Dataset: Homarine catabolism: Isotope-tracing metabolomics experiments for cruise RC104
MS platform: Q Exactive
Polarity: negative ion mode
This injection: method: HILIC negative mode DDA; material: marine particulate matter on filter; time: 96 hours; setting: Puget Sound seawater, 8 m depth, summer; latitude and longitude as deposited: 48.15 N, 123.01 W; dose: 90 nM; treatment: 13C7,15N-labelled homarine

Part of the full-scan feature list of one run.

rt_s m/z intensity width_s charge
1208 158.0348 2.2e4 18 -
1208 141.9651 2.2e4 38 -
1209 111.0550 1.1e5 65 -
1209 65.9972 8.9e4 11 -
1209 161.0458 7.2e4 27 -
1209 173.0459 4.7e4 11 -
1209 94.0033 4.2e4 11 -
1209 160.0617 3.7e4 7 -
1209 158.0460 3.1e4 20 -
1209 210.0776 3.0e4 11 -
1209 176.0819 3.0e4 15 -
1209 76.0026 2.9e4 20 -
1209 149.0538 2.5e4 32 -
1209 121.9540 2.2e4 12 -
1209 230.1040 1.9e4 25 -
1209 218.0677 1.9e4 14 -
1209 159.0301 1.9e4 35 -
1209 217.0722 1.8e4 47 -
1209 123.0299 1.7e4 67 -
1209 93.0444 1.7e4 10 -
1209 207.0881 1.6e4 38 -
1209 178.0723 1.5e4 8 -
1209 112.0502 1.4e4 11 -
1209 126.0184 1.4e4 11 -
1211 263.9111 1.8e4 29 -
1212 61.0168 8.1e4 10 -
1212 283.8794 2.1e4 20 -
1213 235.1206 2.6e4 8 -
1213 256.2358 2.5e4 16 -
1214 157.0104 1.9e4 19 -
1215 72.0077 1.9e4 48 -
1215 176.0567 1.6e4 54 -
1218 61.0007 1.1e5 7 -
1218 61.1149 8.9e4 15 -
1218 211.2786 4.4e4 23 -
1218 199.0618 1.5e4 14 -
1219 275.8907 1.5e4 46 -
1219 225.0885 1.4e4 18 -
1221 161.0458 4.6e4 13 -
1221 135.0551 4.2e4 40 -
1221 121.0281 2.8e4 22 -
1221 162.0297 2.0e4 17 -
1221 84.0441 1.9e4 50 -
1221 275.9074 1.5e4 37 -
1221 274.9088 1.3e4 40 -
1222 141.0001 5.6e4 15 -
1222 153.0294 2.1e4 21 -
1222 85.0393 1.9e4 14 -
1222 271.9002 1.7e4 17 -
1222 230.1039 1.5e4 10 -
1222 139.0613 1.5e4 23 -
1223 116.9582 2.2e4 10 -
1225 172.9758 7.4e4 189 -
1225 228.0882 2.0e4 16 -
1225 211.0729 1.8e4 23 -
1225 180.0768 1.7e4 34 -
1225 316.9010 1.7e4 21 -
1225 164.0648 1.4e4 34 -
1225 61.0165 9.5e4 5 -
1225 141.0002 7.2e4 21 -
1225 211.9116 4.9e4 8 -
1225 125.0707 2.1e4 18 -
1225 159.0300 1.6e4 6 -
1225 118.0033 1.6e4 41 -
1227 61.0007 1.1e5 7 -
1227 61.0167 1.1e5 4 -
1227 192.9715 4.9e4 246 -
1227 212.2380 2.4e4 11 -
1227 262.9011 1.9e4 20 -
1227 187.9297 1.7e4 12 -
1227 211.0662 1.5e4 14 -
1227 210.9072 1.4e4 20 -
1228 212.0173 3.4e4 11 -
1228 121.0281 3.3e4 8 -
1228 252.9204 1.9e4 19 -
1228 242.4230 1.7e4 15 -
1228 254.9124 1.7e4 24 -
1228 264.9426 1.7e4 53 -
1228 182.0561 1.6e4 16 -
1228 203.0567 1.5e4 17 -
1228 112.9979 1.4e4 15 -
1228 96.0189 1.4e4 18 -
1229 61.1150 9.5e4 8 -
1229 164.9383 4.1e4 127 -
1229 274.9214 2.5e4 5 -
1231 61.0170 1.0e5 5 -
1231 61.0164 6.3e4 5 -
1231 199.9374 1.4e4 28 -
1232 246.9291 1.4e4 15 -
1233 212.1322 3.2e4 31 -
1233 138.0184 2.5e4 17 -
1233 79.0288 1.9e4 21 -
1235 157.0106 1.7e4 15 -
1235 256.2358 1.5e4 23 -
1236 214.9329 4.2e4 83 -
1237 61.0007 9.9e4 7 -
1239 270.0652 1.5e4 30 -
1241 211.0663 1.4e4 15 -
1242 212.2366 4.7e4 10 -
1242 61.9979 2.3e4 29 -
1242 283.8796 1.7e4 23 -
1242 172.9693 1.5e4 11 -
1245 61.0008 9.8e4 5 -
1245 232.9235 2.4e4 102 -
1245 116.0190 2.0e4 76 -
1245 258.9437 1.9e4 67 -
1245 273.9247 1.7e4 44 -
1246 91.0207 5.8e4 153 -
1246 157.0100 1.4e4 18 -
1246 61.0035 1.4e4 54 -
1247 61.1149 8.5e4 21 -
1248 211.2787 4.0e4 14 -
1250 152.0453 7.6e4 29 -
1250 169.0509 2.2e4 19 -
1250 148.0616 1.9e4 57 -
1250 151.0694 1.8e4 14 -
1250 176.0819 1.7e4 26 -
1250 261.9127 1.7e4 15 -
1250 71.0124 1.7e4 66 -
1250 192.0770 1.5e4 24 -
1250 156.0403 1.4e4 35 -
1251 172.0505 1.8e4 8 -
1252 257.9470 1.9e4 40 -
1252 241.0837 1.5e4 11 -
1253 298.9029 1.6e4 32 -
1253 61.0036 1.4e4 11 -
1255 61.0007 1.1e5 5 -
1255 161.0458 5.7e4 15 -
1255 117.0444 2.2e4 101 -
1255 106.0477 1.9e4 10 -
1255 182.0561 1.7e4 56 -
1255 167.0563 1.7e4 41 -
1255 207.0881 1.7e4 14 -
1255 157.0106 1.6e4 29 -
1255 219.0881 1.5e4 25 -
1255 199.0618 1.4e4 17 -
1256 108.0270 1.5e4 15 -
1257 158.0712 1.9e4 35 -
1257 224.9267 1.8e4 10 -
1259 121.0281 2.9e4 28 -
1259 174.9734 2.7e4 65 -
1259 280.9051 2.5e4 15 -
1259 187.9298 2.0e4 58 -
1259 265.9096 1.7e4 43 -
1260 61.0167 1.0e5 15 -
1260 61.0360 3.8e4 45 -
1260 147.0552 2.1e4 71 -
1261 76.9866 5.5e4 22 -
1261 158.0349 2.3e4 44 -
1261 61.0027 1.7e4 22 -
1261 217.0722 1.4e4 17 -
1261 96.0315 1.3e4 11 -
1263 96.0077 5.3e4 40 -
1263 85.0029 1.7e4 27 -
1265 61.0168 8.5e4 20 -
1265 143.0351 1.5e4 55 -
1265 93.0274 1.4e4 16 -
1265 290.9218 1.4e4 9 -
1267 141.0002 6.9e4 28 -
1267 150.9582 4.4e4 51 -
1267 270.0654 1.7e4 7 -
1267 98.9477 1.5e4 36 -
1267 232.0832 1.5e4 7 -
1267 72.9917 1.4e4 35 -
1268 133.9838 1.1e5 290 -
1268 245.9132 2.2e4 19 -
1268 220.9158 2.1e4 107 -
1268 176.0648 1.5e4 16 -
1268 243.0994 1.5e4 22 -
1268 200.9529 1.3e4 31 -
1269 61.1149 9.2e4 16 -
1269 123.0380 1.5e4 25 -
1269 298.9030 1.3e4 45 -
1271 149.0538 1.9e4 31 -
1271 93.0163 1.9e4 26 -
1272 241.9226 2.3e4 32 -
1272 256.2358 1.7e4 13 -
1272 356.8938 1.5e4 23 -
1272 263.9114 1.4e4 26 -
1273 121.0282 3.8e4 34 -
1273 262.9012 2.2e4 17 -
1274 211.2785 4.4e4 10 -
1276 61.1153 2.4e4 31 -
1276 71.0124 2.0e4 45 -
1276 220.0835 1.9e4 11 -
1276 127.0136 1.6e4 38 -
1276 109.0029 1.5e4 14 -
1277 256.9462 3.8e4 228 -
1277 225.0885 2.1e4 62 -
1277 121.0587 1.7e4 16 -
1278 61.0166 6.8e4 5 -
1278 104.0240 4.0e4 31 -
1278 137.0537 2.3e4 33 -
1278 230.1040 1.7e4 40 -
1278 232.9641 1.4e4 41 -
1279 112.0502 1.7e4 44 -
1279 102.9873 1.7e4 30 -
1279 61.0036 1.6e4 24 -
1279 82.0478 1.4e4 8 -
1281 61.0168 1.1e5 8 -
1281 157.0107 1.9e4 16 -
1281 151.0694 1.6e4 8 -
1282 212.0175 3.3e4 34 -
1282 242.4229 1.8e4 13 -
1283 61.0360 3.3e4 10 -
1283 203.9281 2.3e4 12 -
1283 103.0135 1.6e4 16 -
1285 217.0723 2.1e4 21 -
1286 118.9407 3.2e4 8 -
1286 142.9619 2.6e4 96 -
1286 256.2359 2.2e4 14 -
1286 114.9850 2.0e4 26 -
1287 102.0183 1.5e4 13 -
1287 92.9585 1.4e4 9 -
1289 72.9917 1.7e4 18 -
1290 211.2784 4.7e4 19 -
1290 61.0024 1.5e4 32 -
1290 61.9917 1.4e4 13 -
1290 133.9435 1.4e4 15 -
1291 156.9072 2.6e4 28 -
1291 135.9814 2.0e4 85 -
1292 61.0256 2.1e4 40 -
1292 316.9011 1.8e4 40 -
1294 218.0677 1.7e4 27 -
1294 105.9346 1.5e4 13 -
1295 131.9966 1.4e4 30 -
1295 254.9123 1.4e4 14 -
1296 131.0350 1.1e5 9 -
1296 212.0263 1.6e4 10 -
1297 264.9425 2.1e4 25 -
1297 176.0567 1.9e4 61 -
1297 119.0475 1.4e4 6 -
1299 172.9758 8.8e4 201 -
1299 150.9583 5.1e4 26 -
1299 121.0587 1.9e4 5 -
1300 161.0458 5.4e4 53 -
1300 199.0618 2.3e4 25 -
1300 96.0189 2.0e4 18 -
1300 263.9113 1.8e4 19 -
1300 123.0380 1.7e4 22 -
1300 180.0404 1.6e4 30 -
1300 304.8860 1.3e4 13 -
1300 249.9115 1.3e4 21 -
1301 256.8900 2.6e4 37 -
1301 212.1326 2.2e4 9 -
1301 338.8953 1.6e4 45 -
1301 193.9722 1.6e4 100 -
1301 250.9101 1.3e4 12 -
1303 157.0102 2.0e4 18 -
1303 356.8936 1.7e4 30 -
1304 214.0806 1.1e5 6 -
1304 227.0571 1.6e4 41 -
1304 190.9510 1.5e4 15 -
1304 106.0471 1.3e4 23 -
1305 214.9329 3.7e4 125 -
1305 61.0037 1.8e4 32 -
1305 192.9625 1.7e4 30 -
1305 241.8946 1.6e4 28 -
1305 61.9920 1.3e4 26 -
1306 262.9011 2.7e4 9 -
1306 245.9132 2.6e4 13 -
1306 211.9168 1.5e4 14 -
1308 212.2364 3.1e4 15 -
1308 232.0832 1.4e4 7 -
1309 159.0665 1.0e5 66 -
1309 123.0187 4.8e4 70 -
1309 117.0193 4.7e4 12 -
1309 142.0398 2.3e4 14 -
1309 230.1039 2.1e4 18 -
1309 172.0506 1.9e4 12 -
1309 116.0190 1.8e4 13 -
1309 168.0767 1.7e4 54 -
1309 151.0694 1.7e4 12 -
1309 211.0616 1.5e4 24 -
1309 148.0616 1.4e4 8 -
1309 225.0885 1.4e4 7 -
1311 135.0300 4.1e4 10 -
1311 258.9436 2.2e4 57 -
1311 203.0567 2.0e4 18 -
1311 143.0351 1.5e4 36 -
1311 283.8795 1.4e4 60 -
1312 171.1380 2.2e4 26 -
1312 139.0612 1.8e4 44 -
1312 106.0474 1.4e4 17 -
1314 92.9742 2.1e4 26 -
1314 157.0106 1.9e4 32 -
1314 213.0573 1.4e4 16 -
1316 212.0936 9.8e4 47 -
1316 212.0173 2.9e4 19 -
1316 90.9754 1.4e4 40 -
1317 80.0240 1.4e4 13 -
1318 261.9126 1.8e4 15 -
1318 216.0763 1.5e4 15 -
1318 160.9482 1.4e4 7 -
1319 61.0037 1.8e4 16 -
1321 272.9238 5.1e4 265 -
1321 61.9980 3.6e4 60 -
1321 218.0677 1.3e4 7 -
1322 214.0803 1.0e5 14 -
1322 238.9480 3.2e4 185 -
1322 250.8936 1.4e4 13 -
1324 155.9991 1.9e4 116 -
1325 61.1150 9.8e4 13 -
1325 212.0544 9.7e4 32 -
1325 211.2785 4.7e4 14 -
1327 199.9374 2.0e4 21 -
1327 263.9113 2.0e4 17 -
1327 112.9979 1.5e4 57 -
1327 236.9138 1.4e4 11 -
1330 200.0931 2.9e4 8 -
1330 123.0380 2.2e4 22 -
1330 230.1040 2.1e4 30 -
1330 169.0508 1.8e4 48 -
1330 225.0885 1.4e4 11 -
1331 152.9537 1.6e4 9 -
1331 188.0932 1.5e4 15 -
1334 212.2366 4.0e4 5 -
1335 151.0694 1.6e4 9 -
1336 181.0721 1.5e4 22 -
1336 103.0288 1.5e4 17 -
1338 109.0757 2.6e4 153 -
1339 232.9236 1.9e4 39 -
1339 122.9662 1.5e4 16 -
1339 233.9057 1.4e4 5 -
1340 102.9874 1.8e4 9 -
1340 143.0351 1.5e4 12 -
1344 148.0616 1.8e4 37 -
1344 243.0993 1.8e4 22 -
1344 211.0616 1.6e4 18 -
1344 242.9213 1.5e4 25 -
1344 244.0835 1.4e4 10 -
1345 61.1153 3.3e4 7 -
1346 212.1306 3.9e4 34 -
1346 212.2380 2.7e4 14 -
1346 199.1694 1.4e4 41 -
1346 152.0817 1.4e4 16 -
1346 193.9722 1.4e4 19 -
1346 164.0566 1.4e4 34 -
1348 150.9582 4.6e4 39 -
1348 212.0254 2.1e4 44 -
1348 306.8995 2.0e4 21 -
1348 158.0542 1.5e4 26 -
1348 142.0609 1.3e4 16 -
1349 274.9088 2.5e4 34 -
1349 314.8806 2.4e4 43 -
1349 156.9384 1.6e4 22 -
1349 264.9424 1.5e4 35 -
1351 121.0281 4.5e4 37 -
1351 192.0770 1.6e4 21 -
1352 253.9022 3.2e4 7 -
1352 98.9477 2.1e4 14 -
1352 221.0673 1.6e4 6 -
1353 212.0183 3.4e4 16 -
1353 262.9011 2.6e4 49 -
1353 316.9008 1.4e4 8 -
1355 215.0818 2.0e4 18 -
1355 185.0459 1.9e4 28 -
1355 196.0620 1.7e4 49 -
1355 181.0721 1.6e4 10 -
1355 211.0730 1.5e4 23 -
1356 212.8742 6.2e4 22 -
1356 61.0360 4.7e4 20 -
1356 122.9662 1.7e4 13 -
1357 211.2785 6.1e4 16 -
1357 107.0600 1.6e4 17 -
1357 93.0164 1.5e4 24 -
1357 92.9742 1.4e4 9 -
1357 220.0832 1.4e4 13 -
1358 222.9141 2.3e4 32 -
1358 61.0255 2.3e4 39 -
1358 105.9346 1.6e4 10 -
1358 96.0315 1.4e4 44 -
1358 257.9471 1.3e4 24 -
1359 153.0658 2.0e4 15 -
1359 66.0165 1.4e4 14 -
1359 61.0020 1.4e4 29 -
1362 107.0366 3.3e4 98 -
1362 212.1228 1.7e4 103 -
1364 186.0775 8.6e4 42 -
1364 169.0508 2.7e4 23 -
1364 230.1040 2.2e4 9 -
1364 151.0694 2.0e4 12 -
1364 241.0837 1.9e4 8 -
1364 255.0994 1.5e4 12 -
1364 195.0514 1.5e4 11 -
1365 76.9966 1.7e4 40 -
1365 136.9388 1.5e4 18 -
1366 118.0077 3.1e4 61 -
1366 146.0963 2.3e4 39 -
1366 273.9247 1.5e4 18 -
1367 230.9666 2.2e4 210 -
1367 92.0128 1.9e4 35 -
1367 176.0648 1.4e4 44 -
1371 157.0106 2.1e4 23 -
1372 171.1380 1.8e4 31 -
1372 270.0653 1.5e4 22 -
1373 178.0723 1.5e4 34 -
1375 152.9824 4.6e4 67 -
1375 212.1317 3.0e4 24 -
1376 356.8937 1.5e4 12 -
